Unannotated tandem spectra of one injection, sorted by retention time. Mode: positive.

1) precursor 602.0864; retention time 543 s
- large, over 33%: 411.364	317.170
- medium, 8 to 33%: 319.188	412.365	413.369	412.330	320.190	175.132	496.338	599.404

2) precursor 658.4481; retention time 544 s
- large, over 33%: 658.447
- medium, 8 to 33%: 656.503	403.245	655.492	401.227	99.077	204.152	117.090	404.274	311.887

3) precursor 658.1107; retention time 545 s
- large, over 33%: 658.111	403.241	656.535	655.457	656.452	655.531	656.481
- medium, 8 to 33%: 437.153	447.919	613.483

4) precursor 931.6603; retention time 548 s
- large, over 33%: 929.632	928.673	387.222	717.763	927.637	927.693	255.190	595.459	824.848	785.568

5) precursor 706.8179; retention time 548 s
- large, over 33%: 117.089	703.487	704.517	339.251	704.644	704.977	654.123	295.195	301.862	267.274

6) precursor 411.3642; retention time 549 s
- large, over 33%: 411.364
- medium, 8 to 33%: 157.100	88.074	159.115	203.178	171.113	143.108	359.268	337.275	147.074

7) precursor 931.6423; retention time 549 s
- large, over 33%: 931.640
- medium, 8 to 33%: 928.606	878.269	929.668	760.693	629.051	293.224	412.362	538.946	927.741

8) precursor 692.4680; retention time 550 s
- large, over 33%: 692.461
- medium, 8 to 33%: 689.478	190.919	564.387	690.500	690.544	137.107	676.657	190.897	101.095

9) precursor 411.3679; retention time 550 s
- large, over 33%: 411.362
- medium, 8 to 33%: 409.346	197.127
- small, up to 8%: 409.224	396.369	409.373	315.015	144.080	93.075	113.069

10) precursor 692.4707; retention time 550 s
- large, over 33%: 692.464	689.524	166.129
- medium, 8 to 33%: 115.075	117.087	257.160	177.126	99.077	676.681	206.144

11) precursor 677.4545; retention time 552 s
- large, over 33%: 677.455	675.545	675.630	675.508	282.273
- medium, 8 to 33%: 675.468	133.082	624.410	108.086	239.128

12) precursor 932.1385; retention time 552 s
- large, over 33%: 932.148
- medium, 8 to 33%: 930.629	928.668	929.633	643.406	175.118	929.721	291.215	929.255	304.734

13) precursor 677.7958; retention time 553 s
- large, over 33%: 677.794
- medium, 8 to 33%: 675.511	186.123	675.624	433.276	244.170	233.180	108.086	282.272	224.150

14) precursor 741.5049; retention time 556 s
- large, over 33%: 186.121	738.504	407.234	437.352	108.090	428.260	471.320	524.350	737.632	405.988

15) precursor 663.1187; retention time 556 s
- large, over 33%: 663.121
- medium, 8 to 33%: 660.943	661.463	294.221	661.526	233.176	255.154	607.394	175.129	660.430

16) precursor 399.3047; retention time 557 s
- large, over 33%: 399.309
- medium, 8 to 33%: 397.349
- small, up to 8%: 397.286	216.843	317.120	134.974	352.992	264.120	290.006	131.103

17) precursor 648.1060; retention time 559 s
- large, over 33%: 648.107	646.484
- medium, 8 to 33%: 117.091	645.470	409.357	108.087	410.350	154.102	130.100	233.175

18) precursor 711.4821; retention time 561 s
- large, over 33%: 711.479	709.466
- medium, 8 to 33%: 709.598	401.237	165.100	283.260	708.469	80.950	474.806	709.526

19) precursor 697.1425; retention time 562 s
- large, over 33%: 697.139	695.446
- medium, 8 to 33%: 283.263	406.844	166.128	378.923	282.274	190.904	323.160	255.053

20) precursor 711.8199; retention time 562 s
- large, over 33%: 711.817
- medium, 8 to 33%: 108.087	283.252	709.479	401.240	667.986	661.434	708.428	709.600	81.032

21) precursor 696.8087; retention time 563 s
- large, over 33%: 696.807	190.900	233.177	175.136
- medium, 8 to 33%: 117.093	253.846	694.511	693.467	133.086	208.912

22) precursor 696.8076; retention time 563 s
- large, over 33%: 696.805
- medium, 8 to 33%: 693.495	190.906	99.082	694.587	300.782	335.221	694.471	426.431	680.460

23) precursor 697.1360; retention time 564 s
- large, over 33%: 697.145
- medium, 8 to 33%: 693.464	190.899	695.455	695.536	101.094	117.098	443.337	695.367	695.622

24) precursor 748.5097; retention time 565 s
- large, over 33%: 748.516	745.833	745.553
- medium, 8 to 33%: 745.511	746.518	746.052	101.098	746.165	578.442	746.830

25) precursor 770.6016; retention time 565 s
- large, over 33%: 262.255	767.529	573.540	752.594
- medium, 8 to 33%: 591.562	590.548	263.260	411.378	223.131	245.234

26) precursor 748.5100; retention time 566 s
- large, over 33%: 748.513	746.171
- medium, 8 to 33%: 745.516	746.507	745.830	283.240	363.201	283.276	195.153	410.755

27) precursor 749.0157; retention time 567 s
- large, over 33%: 749.016	745.839
- medium, 8 to 33%: 746.501	746.161	745.545	745.501	409.278	283.267	746.056	621.372

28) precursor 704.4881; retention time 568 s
- large, over 33%: 704.487
- medium, 8 to 33%: 702.525	648.447	115.074	701.485	702.465	562.389
- small, up to 8%: 87.039	391.339	505.341

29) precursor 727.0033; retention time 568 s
- large, over 33%: 727.001
- medium, 8 to 33%: 686.442	723.475	724.570	724.523	411.370	685.437	283.262	724.020	351.246

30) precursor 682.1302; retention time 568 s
- large, over 33%: 682.124	679.483	401.225	621.420	385.256	680.519	403.247	680.482	175.137	678.495

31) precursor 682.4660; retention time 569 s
- large, over 33%: 682.463
- medium, 8 to 33%: 401.231	680.965	186.125	645.458	117.091	680.505	679.424	460.312	578.467

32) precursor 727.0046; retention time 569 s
- large, over 33%: 727.001
- medium, 8 to 33%: 667.785	283.258	166.126	227.812	723.518	663.460	723.447	312.319	724.509

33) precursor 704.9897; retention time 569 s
- large, over 33%: 704.990
- medium, 8 to 33%: 702.005	703.019	283.263	648.463	703.441	563.382	203.056	702.536	258.176

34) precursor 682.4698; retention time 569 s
- large, over 33%: 682.470
- medium, 8 to 33%: 215.152	679.992	368.334	401.233
- small, up to 8%: 81.071	283.269	483.009	679.497	143.091

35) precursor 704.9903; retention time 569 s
- large, over 33%: 704.987
- medium, 8 to 33%: 702.026	702.999	117.092	215.151	703.485	203.053	648.430	701.802	394.238

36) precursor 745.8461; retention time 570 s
- large, over 33%: 745.839
- medium, 8 to 33%: 117.090	743.550	244.150	469.293	742.588	661.470	742.450	743.496	175.129

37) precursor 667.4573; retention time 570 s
- large, over 33%: 667.453
- medium, 8 to 33%: 665.565	665.437	385.239	664.483	117.090	644.699	621.419	664.522	244.169

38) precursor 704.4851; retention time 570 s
- large, over 33%: 704.486
- medium, 8 to 33%: 702.008	702.511	175.138	311.206	243.124	81.032	505.988
- small, up to 8%: 491.371	108.087

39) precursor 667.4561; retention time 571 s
- large, over 33%: 667.456	137.107	665.444	215.149	175.132	664.473
- medium, 8 to 33%: 447.300	233.167	505.329	159.140

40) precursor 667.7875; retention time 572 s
- large, over 33%: 667.790
- medium, 8 to 33%: 665.435	665.584	108.086	115.076	665.483	409.770	664.636	569.856	302.211

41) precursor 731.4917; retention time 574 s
- large, over 33%: 731.494	729.575
- medium, 8 to 33%: 729.531	727.553	728.835	375.218	159.106	312.142	456.238	125.082

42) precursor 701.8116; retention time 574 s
- large, over 33%: 701.818	699.560	699.586
- medium, 8 to 33%: 350.214	233.170	699.621	523.380	225.107	540.991	254.177

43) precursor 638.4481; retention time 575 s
- large, over 33%: 638.442
- medium, 8 to 33%: 636.471	635.503	636.389	203.045	81.024
- small, up to 8%: 635.387	635.419	635.961	602.582

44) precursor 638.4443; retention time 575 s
- large, over 33%: 638.449
- medium, 8 to 33%: 635.423	283.262	635.977	636.429	635.493
- small, up to 8%: 271.088	366.241	389.272	635.669

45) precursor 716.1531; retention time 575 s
- large, over 33%: 716.151
- medium, 8 to 33%: 713.537	273.188	215.152	344.219	205.021	493.310	266.996	507.887	712.565

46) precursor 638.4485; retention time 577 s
- large, over 33%: 638.448
- medium, 8 to 33%: 283.272
- small, up to 8%: 260.087	569.384	636.464	561.249	279.725	575.341	635.444	636.500

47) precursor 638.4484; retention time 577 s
- large, over 33%: 638.445
- medium, 8 to 33%: 636.466	635.423	283.266	635.972	236.236	635.569	569.348	636.422	636.548

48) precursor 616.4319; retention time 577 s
- large, over 33%: 616.434	393.969	245.936	540.000	243.943
- medium, 8 to 33%: 476.000	613.482	477.990	267.942	269.935

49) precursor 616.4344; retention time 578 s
- large, over 33%: 616.433	540.004	243.943
- medium, 8 to 33%: 477.988	246.922	415.974	413.971	455.987	289.940	247.936

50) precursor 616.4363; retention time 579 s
- large, over 33%: 616.432	540.008
- medium, 8 to 33%: 245.937	613.431	247.931	331.952	269.938	246.924	558.018	212.913

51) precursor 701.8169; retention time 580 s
- large, over 33%: 701.809
- medium, 8 to 33%: 233.172	699.549	325.224	447.293	582.890	391.240	518.359	442.141	476.830

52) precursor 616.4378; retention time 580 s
- large, over 33%: 616.433	540.007
- medium, 8 to 33%: 245.937	331.953	269.932	477.986	351.958	287.945	413.980	225.932

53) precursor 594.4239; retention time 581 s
- large, over 33%: 594.428
- medium, 8 to 33%: 591.602	591.396	592.446	183.981	283.311	283.243	586.714	591.464	477.228

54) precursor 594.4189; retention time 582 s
- large, over 33%: 594.418
- medium, 8 to 33%: 591.396	591.582	591.955	357.259	282.275	311.321	229.881	284.211	592.622

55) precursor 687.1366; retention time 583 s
- large, over 33%: 687.138
- medium, 8 to 33%: 685.426	683.534	683.580	355.145	253.842	101.101	685.573	433.095	99.085

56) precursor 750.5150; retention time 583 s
- large, over 33%: 750.513
- medium, 8 to 33%: 748.523	449.822	427.299	587.012	255.054	117.080	175.125	597.616	190.901

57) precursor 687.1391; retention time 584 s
- large, over 33%: 687.136
- medium, 8 to 33%: 685.440	175.136	683.553	685.544	331.209
- small, up to 8%: 684.542	685.151	683.490	266.182

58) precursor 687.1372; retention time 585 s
- large, over 33%: 687.135
- medium, 8 to 33%: 685.438	683.485	685.506	683.524
- small, up to 8%: 684.628	190.902	684.541	267.843	403.238

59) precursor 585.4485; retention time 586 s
- large, over 33%: 585.453
- medium, 8 to 33%: 190.898
- small, up to 8%: 310.307	483.981	299.264	265.143	233.120	135.083	252.940	582.579

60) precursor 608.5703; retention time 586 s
- large, over 33%: 608.572	282.280
- medium, 8 to 33%: 352.332	606.587	590.569	580.565	605.416	343.333	605.351	305.198
